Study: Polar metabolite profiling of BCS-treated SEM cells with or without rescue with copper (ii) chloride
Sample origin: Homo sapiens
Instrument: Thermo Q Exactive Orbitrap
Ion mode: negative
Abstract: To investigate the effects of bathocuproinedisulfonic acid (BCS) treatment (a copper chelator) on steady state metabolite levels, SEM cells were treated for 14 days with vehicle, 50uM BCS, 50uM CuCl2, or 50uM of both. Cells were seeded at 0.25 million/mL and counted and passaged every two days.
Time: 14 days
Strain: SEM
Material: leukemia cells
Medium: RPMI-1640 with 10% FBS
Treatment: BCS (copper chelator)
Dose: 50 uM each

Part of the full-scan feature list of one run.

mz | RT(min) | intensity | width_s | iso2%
259.022 | 11.68 | 1.1e5 | 12 | -
187.025 | 11.68 | 1.1e5 | 38 | -
219.015 | 11.71 | 5.1e5 | 11 | -
262.953 | 11.71 | 1.8e5 | 12 | -
231.015 | 11.71 | 1.5e5 | 9 | -
390.982 | 11.73 | 2.7e5 | 10 | -
98.967 | 11.73 | 1.2e5 | 56 | -
360.971 | 11.75 | 1.3e5 | 8 | -
158.010 | 11.76 | 4.0e5 | 12 | -
282.994 | 11.76 | 3.1e5 | 14 | -
365.931 | 11.76 | 2.2e5 | 20 | -
267.036 | 11.76 | 2.1e5 | 17 | -
447.078 | 11.76 | 2.0e5 | 14 | -
371.539 | 11.76 | 1.1e5 | 11 | -
89.991 | 11.78 | 1.0e6 | 6 | -
209.030 | 11.78 | 9.7e5 | 20 | -
88.984 | 11.78 | 1.5e5 | 6 | -
347.920 | 11.78 | 1.2e5 | 17 | -
200.965 | 11.81 | 1.6e6 | 17 | -
198.954 | 11.81 | 3.8e5 | 29 | -
402.926 | 11.81 | 3.2e5 | 11 | 11
138.988 | 11.81 | 2.6e5 | 11 | -
222.936 | 11.81 | 2.5e5 | 11 | -
744.087 | 11.81 | 2.3e5 | 11 | -
252.982 | 11.81 | 2.1e5 | 17 | -
88.965 | 11.81 | 2.0e5 | 11 | -
271.938 | 11.81 | 1.7e5 | 18 | -
300.076 | 11.81 | 1.6e5 | 15 | -
228.921 | 11.81 | 1.2e5 | 16 | -
304.996 | 11.81 | 1.1e5 | 7 | -
244.972 | 11.81 | 1.1e5 | 11 | -
400.927 | 11.81 | 1.0e5 | 13 | -
617.956 | 11.83 | 2.1e5 | 14 | -
324.898 | 11.83 | 1.4e5 | 8 | -
209.976 | 11.84 | 1.6e6 | 14 | -
270.939 | 11.84 | 1.4e6 | 18 | -
305.063 | 11.84 | 7.9e5 | 9 | 2
289.949 | 11.84 | 7.5e5 | 17 | -
128.968 | 11.84 | 4.9e5 | 12 | -
376.895 | 11.84 | 3.9e5 | 8 | 12
269.943 | 11.84 | 3.4e5 | 18 | -
211.972 | 11.84 | 3.1e5 | 15 | -
282.957 | 11.84 | 2.8e5 | 7 | -
192.962 | 11.84 | 2.6e5 | 15 | -
144.946 | 11.84 | 2.4e5 | 15 | -
203.983 | 11.84 | 2.2e5 | 9 | -
418.903 | 11.84 | 1.8e5 | 12 | -
114.984 | 11.84 | 1.4e5 | 11 | -
312.930 | 11.84 | 1.3e5 | 12 | -
216.939 | 11.84 | 1.2e5 | 15 | -
197.958 | 11.84 | 1.2e5 | 27 | -
277.001 | 11.84 | 1.0e5 | 6 | -
510.957 | 11.84 | 1.0e5 | 6 | -
149.954 | 11.84 | 1.0e5 | 11 | -
263.022 | 11.86 | 3.2e5 | 9 | -
307.011 | 11.86 | 2.9e5 | 8 | -
226.932 | 11.86 | 2.8e5 | 5 | -
349.903 | 11.86 | 1.4e5 | 12 | -
262.025 | 11.86 | 1.1e5 | 7 | -
290.947 | 11.86 | 1.2e6 | 12 | 11
132.995 | 11.86 | 8.1e5 | 11 | -
204.980 | 11.86 | 7.0e5 | 11 | -
88.985 | 11.86 | 3.7e5 | 8 | -
306.926 | 11.86 | 3.5e5 | 12 | -
202.942 | 11.86 | 3.5e5 | 17 | -
221.939 | 11.86 | 3.0e5 | 12 | -
203.020 | 11.86 | 2.4e5 | 17 | -
88.966 | 11.86 | 2.2e5 | 11 | -
131.999 | 11.86 | 2.1e5 | 11 | -
200.953 | 11.86 | 1.7e5 | 12 | -
322.950 | 11.86 | 1.1e5 | 10 | -
216.930 | 11.86 | 1.1e5 | 12 | -
137.036 | 11.86 | 1.1e5 | 299 | -
236.969 | 11.86 | 9.9e4 | 9 | -
321.901 | 11.86 | 9.9e4 | 9 | -
110.970 | 11.89 | 8.0e5 | 18 | -
611.148 | 11.89 | 3.2e5 | 11 | -
186.965 | 11.89 | 2.2e5 | 14 | -
185.009 | 11.89 | 1.4e5 | 17 | -
120.977 | 11.89 | 1.3e5 | 12 | -
639.137 | 11.89 | 1.2e5 | 12 | -
78.959 | 11.89 | 1.1e5 | 34 | -
308.073 | 11.91 | 2.4e5 | 12 | -
673.077 | 11.91 | 1.1e5 | 13 | -
617.156 | 11.91 | 1.0e6 | 12 | 10
312.943 | 11.91 | 4.2e5 | 15 | -
166.975 | 11.91 | 1.9e5 | 11 | -
314.946 | 11.91 | 1.8e5 | 15 | -
272.936 | 11.91 | 1.2e5 | 17 | -
392.924 | 11.91 | 1.1e5 | 17 | 28
614.152 | 11.91 | 9.8e4 | 12 | -
128.981 | 11.91 | 9.7e4 | 15 | -
588.076 | 11.93 | 4.3e5 | 11 | -
239.020 | 11.93 | 2.9e5 | 14 | -
424.920 | 11.93 | 1.8e5 | 14 | -
444.905 | 11.93 | 1.3e5 | 22 | -
287.953 | 11.94 | 1.7e6 | 17 | -
366.928 | 11.94 | 9.9e5 | 19 | 9
348.917 | 11.94 | 3.3e5 | 19 | -
115.004 | 11.94 | 2.5e5 | 18 | -
290.954 | 11.94 | 1.3e5 | 8 | -
271.009 | 11.94 | 1.1e5 | 17 | -
218.994 | 11.94 | 9.6e4 | 12 | -
228.051 | 11.96 | 2.2e5 | 9 | -
589.079 | 11.96 | 1.1e5 | 10 | -
233.030 | 11.98 | 6.8e5 | 18 | -
409.976 | 11.98 | 3.5e5 | 15 | -
246.062 | 11.99 | 4.1e5 | 9 | -
237.004 | 11.99 | 1.8e5 | 15 | -
276.073 | 11.99 | 1.2e5 | 10 | -
142.999 | 11.99 | 1.0e5 | 30 | -
208.938 | 12.01 | 2.0e5 | 14 | -
150.963 | 12.01 | 1.2e5 | 8 | -
140.983 | 12.04 | 4.3e5 | 23 | -
231.015 | 12.04 | 3.8e5 | 13 | -
205.035 | 12.04 | 3.3e5 | 12 | -
387.057 | 12.04 | 2.2e5 | 21 | -
125.024 | 12.04 | 1.7e5 | 71 | -
138.971 | 12.06 | 6.9e5 | 9 | -
261.073 | 12.06 | 2.4e5 | 11 | -
492.932 | 12.06 | 2.2e5 | 8 | 14
390.982 | 12.06 | 2.2e5 | 17 | -
247.057 | 12.06 | 1.6e5 | 11 | -
216.910 | 12.09 | 5.9e5 | 9 | -
118.942 | 12.09 | 5.5e5 | 14 | -
194.928 | 12.09 | 3.6e5 | 9 | -
377.073 | 12.09 | 2.9e5 | 14 | -
217.036 | 12.09 | 2.1e5 | 17 | -
186.005 | 12.09 | 1.2e5 | 17 | -
98.956 | 12.09 | 1.1e5 | 11 | -
213.004 | 12.09 | 1.0e5 | 30 | -
261.025 | 12.11 | 5.0e5 | 15 | -
313.004 | 12.11 | 4.2e5 | 20 | -
353.073 | 12.11 | 3.5e5 | 9 | -
170.994 | 12.11 | 2.7e5 | 14 | -
351.038 | 12.11 | 1.7e5 | 11 | -
373.042 | 12.11 | 1.6e5 | 15 | -
182.994 | 12.11 | 1.6e5 | 12 | -
158.935 | 12.11 | 1.3e5 | 11 | -
218.944 | 12.11 | 9.8e4 | 12 | -
267.015 | 12.13 | 2.2e5 | 13 | -
339.057 | 12.14 | 1.1e5 | 12 | -
219.015 | 12.17 | 3.3e5 | 12 | -
504.930 | 12.17 | 2.6e5 | 15 | -
372.971 | 12.19 | 1.8e5 | 16 | -
294.994 | 12.19 | 1.7e5 | 16 | -
482.961 | 12.19 | 8.7e5 | 15 | -
442.018 | 12.19 | 6.3e5 | 15 | 6
111.009 | 12.19 | 5.5e5 | 21 | -
335.062 | 12.19 | 3.1e5 | 13 | -
215.020 | 12.19 | 2.8e5 | 29 | -
229.036 | 12.19 | 2.3e5 | 21 | -
295.885 | 12.19 | 1.2e5 | 26 | -
154.015 | 12.19 | 1.1e5 | 30 | -
359.062 | 12.19 | 1.1e5 | 38 | -
177.004 | 12.22 | 3.3e5 | 21 | -
251.962 | 12.22 | 2.0e5 | 14 | -
244.046 | 12.24 | 2.9e5 | 11 | -
197.009 | 12.24 | 1.9e5 | 18 | -
103.004 | 12.24 | 1.3e5 | 40 | -
193.024 | 12.24 | 1.1e5 | 14 | -
483.965 | 12.24 | 9.6e4 | 16 | -
388.966 | 12.27 | 3.6e5 | 14 | -
113.061 | 12.27 | 1.1e5 | 326 | -
163.025 | 12.29 | 1.4e6 | 15 | -
173.009 | 12.29 | 4.0e5 | 18 | -
189.041 | 12.29 | 2.5e5 | 15 | -
153.019 | 12.29 | 1.6e5 | 14 | -
290.968 | 12.29 | 1.6e5 | 13 | -
223.025 | 12.29 | 1.4e5 | 14 | -
135.971 | 12.29 | 1.1e5 | 27 | -
310.989 | 12.31 | 4.8e5 | 11 | -
106.996 | 12.32 | 1.2e6 | 6 | -
309.993 | 12.32 | 1.8e5 | 8 | -
93.001 | 12.32 | 1.0e5 | 9 | -
162.960 | 12.32 | 1.0e5 | 18 | -
197.975 | 12.34 | 5.2e5 | 17 | -
101.024 | 12.34 | 4.4e5 | 20 | -
365.037 | 12.34 | 3.0e5 | 9 | -
461.904 | 12.34 | 1.2e5 | 25 | -
166.015 | 12.34 | 1.2e5 | 172 | -
363.038 | 12.34 | 1.2e5 | 27 | -
116.080 | 12.34 | 9.6e4 | 37 | -
459.906 | 12.36 | 1.8e5 | 26 | -
321.047 | 12.37 | 9.8e5 | 11 | -
604.071 | 12.37 | 4.1e5 | 9 | -
360.971 | 12.37 | 3.6e5 | 19 | -
259.046 | 12.37 | 3.1e5 | 11 | -
277.057 | 12.37 | 2.5e5 | 13 | -
286.920 | 12.37 | 2.5e5 | 27 | -
221.030 | 12.37 | 2.0e5 | 11 | -
154.995 | 12.37 | 1.6e5 | 14 | -
213.186 | 12.37 | 1.3e5 | 444 | -
187.025 | 12.37 | 1.3e5 | 15 | -
198.004 | 12.37 | 1.2e5 | 6 | -
361.042 | 12.37 | 1.0e5 | 24 | -
183.030 | 12.37 | 9.7e4 | 15 | -
157.014 | 12.39 | 3.6e5 | 12 | -
197.915 | 12.39 | 3.6e5 | 14 | -
108.992 | 12.39 | 1.5e5 | 17 | -
